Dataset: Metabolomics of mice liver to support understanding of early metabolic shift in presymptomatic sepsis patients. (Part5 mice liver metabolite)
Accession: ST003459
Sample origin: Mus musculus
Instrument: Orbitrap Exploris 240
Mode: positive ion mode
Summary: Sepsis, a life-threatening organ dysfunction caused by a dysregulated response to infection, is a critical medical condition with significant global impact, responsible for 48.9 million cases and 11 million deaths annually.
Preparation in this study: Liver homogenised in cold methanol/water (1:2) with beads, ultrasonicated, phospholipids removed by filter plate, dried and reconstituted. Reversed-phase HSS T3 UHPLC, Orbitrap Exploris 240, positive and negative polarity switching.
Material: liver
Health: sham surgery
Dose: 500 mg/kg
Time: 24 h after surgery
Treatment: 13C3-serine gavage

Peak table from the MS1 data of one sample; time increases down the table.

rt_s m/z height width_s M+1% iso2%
398 580.070 3.2e5 3 - -
398 514.981 3.1e5 3 88 -
398 568.346 2.9e5 3 58 -
398 187.096 2.7e5 3 - -
398 773.090 2.2e5 3 - -
398 171.102 2.0e5 7 - -
398 580.320 1.8e5 3 - -
398 213.160 1.8e5 7 - -
398 574.779 1.7e5 3 - -
398 209.078 1.6e5 3 - -
398 755.057 1.5e5 3 119 -
398 111.080 1.3e5 18 - -
398 474.288 4.1e5 3 42 -
398 453.756 3.7e5 3 48 -
398 831.414 2.5e5 3 - -
398 623.842 2.1e5 3 - -
398 831.821 2.0e5 3 - -
398 623.591 1.9e5 3 99 -
398 527.355 1.8e5 3 - -
398 612.983 1.6e5 3 - -
398 800.004 1.5e5 5 - -
398 769.399 1.4e5 5 - -
398 799.804 1.3e5 3 - -
398 358.244 1.2e5 5 - -
398 393.755 9.6e4 3 - -
399 377.146 1.2e6 3 - -
399 675.388 7.1e5 3 102 -
399 399.128 6.8e5 3 - -
399 607.847 4.2e5 3 74 -
399 559.802 2.8e5 3 - -
399 596.328 2.7e5 3 - -
399 608.296 2.6e5 3 69 -
399 262.165 2.5e5 3 - -
399 334.223 2.5e5 3 - -
399 699.405 1.6e5 3 - -
399 281.099 1.6e5 3 - -
399 799.602 1.4e5 5 - -
400 328.223 9.9e5 3 - -
400 203.139 8.3e5 3 - -
400 853.476 6.4e5 3 100 -
400 338.205 6.3e5 5 - -
400 225.121 6.1e5 3 - -
400 598.657 3.3e5 3 91 -
400 516.339 3.1e5 3 - -
400 604.985 3.1e5 3 83 -
400 779.904 2.9e5 3 - -
400 318.202 2.4e5 3 - -
400 665.022 2.3e5 3 133 -
400 709.077 2.2e5 3 - -
400 143.107 2.0e5 21 - -
400 199.126 1.8e5 20 - -
400 450.237 1.4e5 3 - -
400 373.245 1.2e5 4 - -
400 577.280 6.8e5 3 64 -
400 534.312 4.0e5 3 - -
400 392.218 4.0e5 3 - -
400 786.410 3.6e5 2 - -
400 826.455 2.0e5 3 - -
400 198.160 1.9e5 3 - -
400 346.197 1.7e5 3 - -
400 658.333 1.5e5 3 - -
401 715.924 7.4e5 3 76 -
401 86.096 7.2e5 3 - -
401 752.401 4.6e5 3 140 -
401 550.284 4.2e5 3 - -
401 477.618 4.2e5 3 89 -
401 639.401 4.1e5 3 - -
401 741.385 2.9e5 5 127 -
401 223.154 2.2e5 13 - -
401 416.249 2.1e5 3 - -
401 186.112 1.4e5 4 - -
402 146.118 1.2e6 3 - -
402 375.130 8.2e5 3 - -
402 703.905 6.4e5 3 67 -
402 289.116 6.3e5 3 - -
402 397.112 6.0e5 3 - -
402 360.212 4.7e5 3 - -
402 469.606 4.2e5 3 107 -
402 811.746 3.3e5 3 96 -
402 582.810 3.1e5 2 - -
402 428.204 3.0e5 3 - -
402 845.762 2.9e5 3 - -
402 582.560 2.8e5 3 - -
402 495.773 2.5e5 3 - -
402 594.311 2.3e5 3 - -
402 776.410 2.2e5 3 - -
402 207.057 2.2e5 3 - -
402 185.128 2.1e5 5 - -
402 621.321 1.9e5 3 - -
402 157.133 1.9e5 3 - -
402 165.091 1.5e5 6 - -
402 557.299 9.3e4 3 - -
402 141.102 8.9e4 89 - -
402 583.310 8.6e4 3 - -
402 224.084 1.1e6 3 - -
402 297.127 8.4e5 3 - -
402 670.851 7.3e5 3 67 -
402 354.200 6.9e5 3 - -
402 243.170 5.3e5 3 - -
402 226.081 3.5e5 3 - -
402 336.138 3.2e5 3 - -
402 267.180 2.8e5 7 - -
402 647.842 2.7e5 3 - -
402 643.356 2.5e5 3 98 -
402 554.812 2.2e5 3 - -
402 581.327 2.1e5 3 - -
402 201.123 1.6e5 5 - -
402 285.122 1.1e5 5 - -
402 483.647 1.0e5 7 90 -
403 257.150 9.8e5 3 - -
403 275.160 6.4e5 3 - -
403 295.115 2.7e5 3 - -
403 493.621 2.1e5 3 - -
403 601.354 2.0e5 4 - -
403 73.065 2.0e5 8 - -
403 412.210 1.8e5 3 - -
403 622.345 1.5e5 3 72 -
403 839.077 1.1e5 3 - -
404 275.113 7.3e5 6 - -
404 269.147 5.6e5 3 - -
404 237.123 4.2e5 3 - -
404 534.636 3.8e5 2 89 -
404 670.916 2.0e5 3 - -
404 857.797 2.0e5 3 - -
404 524.830 1.7e5 3 97 -
404 858.465 1.6e5 3 - -
404 680.055 1.5e5 5 - -
404 393.755 1.4e5 3 - -
404 713.383 1.1e5 3 - -
404 747.073 1.1e5 3 - -
404 129.091 9.3e4 3 - -
404 318.181 8.4e5 3 - -
404 703.610 5.3e5 3 53 -
404 703.861 4.8e5 3 - -
404 186.149 4.7e5 3 - -
404 357.215 4.2e5 3 48 -
404 728.871 4.1e5 4 52 -
404 937.476 3.2e5 3 135 -
404 703.357 3.2e5 3 - -
404 713.423 2.8e5 3 38 -
404 729.123 2.7e5 3 - -
404 971.494 2.6e5 3 - -
404 407.265 2.2e5 3 - -
404 578.339 2.0e5 3 - -
404 730.574 1.3e5 3 - -
405 720.377 7.9e5 3 79 -
405 261.144 5.1e5 5 - -
405 525.298 4.9e5 3 - -
405 340.260 4.7e5 3 - -
405 206.154 4.0e5 3 - -
405 511.228 3.8e5 3 - -
405 309.181 2.8e5 4 - -
405 593.667 2.8e5 3 - -
405 123.117 2.6e5 3 - -
405 755.897 2.2e5 3 - -
405 566.809 2.2e5 4 - -
405 594.336 1.8e5 3 - -
405 588.311 1.6e5 5 - -
405 366.202 9.9e4 5 - -
406 273.121 9.1e5 3 - -
406 588.018 8.5e5 3 109 -
406 180.102 6.0e5 3 - -
406 588.995 5.3e5 3 126 -
406 518.290 4.9e5 3 - -
406 710.438 4.6e5 3 64 -
406 132.102 4.6e5 3 - -
406 764.918 4.0e5 3 49 -
406 310.150 3.1e5 5 - -
406 765.168 2.9e5 3 - -
406 190.086 2.8e5 13 - -
406 546.680 2.4e5 3 - -
406 813.448 2.3e5 3 - -
406 658.987 2.1e5 3 - -
406 498.294 1.6e5 3 - -
406 813.304 1.4e5 3 - -
406 502.779 1.2e5 3 - -
406 627.314 1.1e5 3 - -
406 301.152 8.1e5 3 - -
406 660.886 8.0e5 3 - -
406 550.002 6.9e5 3 94 -
406 660.634 6.3e5 3 108 -
406 362.208 5.7e5 3 - -
406 634.682 4.1e5 3 107 -
406 315.105 4.1e5 6 - -
406 233.102 3.4e5 5 - -
406 530.711 2.9e5 3 - -
406 535.689 2.9e5 3 - -
406 435.272 2.7e5 3 - -
406 803.299 2.7e5 3 - -
406 803.445 2.4e5 7 - -
406 880.845 2.4e5 3 - -
406 293.123 1.9e5 4 - -
406 723.400 1.8e5 4 - -
406 703.264 1.5e5 5 - -
406 815.430 1.5e5 7 - -
406 662.887 1.2e5 5 - -
406 800.425 1.1e5 4 - -
407 530.330 3.6e5 3 - -
407 528.708 3.1e5 3 - -
407 472.783 2.2e5 3 - -
